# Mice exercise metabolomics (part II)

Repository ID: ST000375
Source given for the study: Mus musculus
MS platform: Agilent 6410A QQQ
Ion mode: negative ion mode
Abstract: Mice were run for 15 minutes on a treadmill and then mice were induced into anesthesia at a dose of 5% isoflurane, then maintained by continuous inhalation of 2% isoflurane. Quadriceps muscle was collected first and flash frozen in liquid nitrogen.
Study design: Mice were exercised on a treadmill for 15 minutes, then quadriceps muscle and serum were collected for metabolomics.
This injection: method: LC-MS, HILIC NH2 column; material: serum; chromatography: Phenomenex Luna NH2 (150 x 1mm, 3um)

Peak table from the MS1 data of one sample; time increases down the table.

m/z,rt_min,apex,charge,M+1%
503.279,18.95,2.0e3,-,-
370.872,18.95,8.9e2,-,-
198.957,18.96,1.1e3,-,-
274.885,18.96,1.0e3,-,-
255.828,18.98,2.1e3,-,-
396.871,18.98,1.7e3,-,-
325.023,18.98,1.4e3,1,32
352.859,18.98,9.3e2,-,-
474.850,18.98,7.7e2,-,-
297.827,19.00,1.9e3,-,-
214.918,19.00,1.9e3,-,-
219.848,19.00,1.4e3,-,-
335.906,19.00,1.2e3,-,-
221.844,19.00,1.1e3,-,-
505.277,19.00,1.1e3,-,-
212.934,19.00,9.8e2,-,-
196.907,19.01,1.7e3,-,-
195.035,19.01,7.8e2,-,-
186.978,19.01,7.7e2,-,-
171.144,19.03,8.2e2,-,-
505.284,19.03,7.3e2,-,-
250.982,19.05,8.8e2,-,-
173.962,19.06,1.7e3,-,-
259.821,19.06,1.0e3,-,-
444.244,19.06,8.5e2,-,-
637.352,19.06,8.0e2,-,-
174.061,19.06,7.2e2,-,-
297.825,19.10,1.9e3,-,-
366.892,19.11,1.8e3,-,-
259.925,19.11,1.2e3,-,-
488.285,19.11,1.1e3,-,-
209.070,19.11,9.4e2,-,-
260.921,19.11,8.2e2,-,-
285.102,19.13,1.2e3,-,-
332.919,19.13,1.1e3,-,-
301.015,19.13,1.0e3,-,-
208.074,19.15,1.2e3,-,-
59.017,19.15,9.4e2,-,-
461.271,19.18,1.1e3,-,-
141.019,19.18,7.7e2,-,-
283.268,19.20,2.0e3,-,-
478.887,19.20,1.1e3,-,-
362.044,19.20,7.2e2,-,-
149.972,19.21,1.9e3,-,-
419.923,19.21,8.2e2,-,-
383.905,19.21,7.5e2,-,-
246.957,19.21,7.4e2,-,-
174.958,19.23,2.1e3,-,-
361.039,19.23,1.1e3,-,-
195.815,19.28,2.2e3,-,-
173.961,19.28,2.1e3,-,-
193.055,19.28,8.8e2,-,-
177.042,19.28,8.4e2,-,-
705.994,19.28,7.3e2,-,-
268.905,19.30,7.6e2,-,-
160.846,19.31,2.2e3,-,-
310.908,19.31,2.1e3,-,-
155.950,19.31,1.1e3,-,-
177.046,19.31,9.9e2,-,-
365.894,19.31,8.3e2,-,-
314.910,19.33,2.0e3,-,-
325.019,19.33,1.2e3,-,-
285.101,19.33,1.0e3,-,-
143.112,19.33,8.5e2,-,-
335.905,19.35,1.2e3,-,-
274.885,19.35,1.2e3,-,-
174.064,19.35,8.9e2,-,-
214.919,19.36,1.8e3,1,15
134.900,19.36,9.6e2,-,-
256.239,19.36,8.6e2,-,-
338.900,19.38,1.2e3,-,-
195.036,19.38,8.1e2,-,-
352.860,19.40,8.8e2,-,-
260.921,19.40,8.2e2,-,-
515.285,19.40,7.8e2,-,-
504.002,19.41,1.8e3,-,-
483.984,19.41,9.7e2,-,-
256.243,19.41,7.7e2,-,-
212.936,19.41,7.7e2,-,-
248.979,19.43,1.7e3,-,-
295.000,19.43,1.1e3,-,-
397.866,19.43,7.4e2,-,-
197.045,19.45,2.0e3,-,-
59.019,19.45,8.1e2,-,-
162.844,19.48,1.7e3,-,-
337.900,19.48,1.3e3,-,-
261.060,19.48,1.3e3,-,-
174.062,19.48,8.3e2,-,-
214.916,19.50,1.5e3,-,-
176.051,19.51,1.4e3,-,-
313.916,19.51,1.2e3,-,-
325.025,19.51,1.2e3,-,-
517.278,19.51,7.6e2,-,-
255.826,19.53,2.1e3,-,-
160.844,19.53,1.9e3,-,-
335.903,19.53,1.7e3,-,-
440.875,19.53,9.9e2,-,-
250.982,19.53,7.9e2,-,-
248.976,19.55,1.8e3,-,-
195.813,19.55,1.8e3,-,-
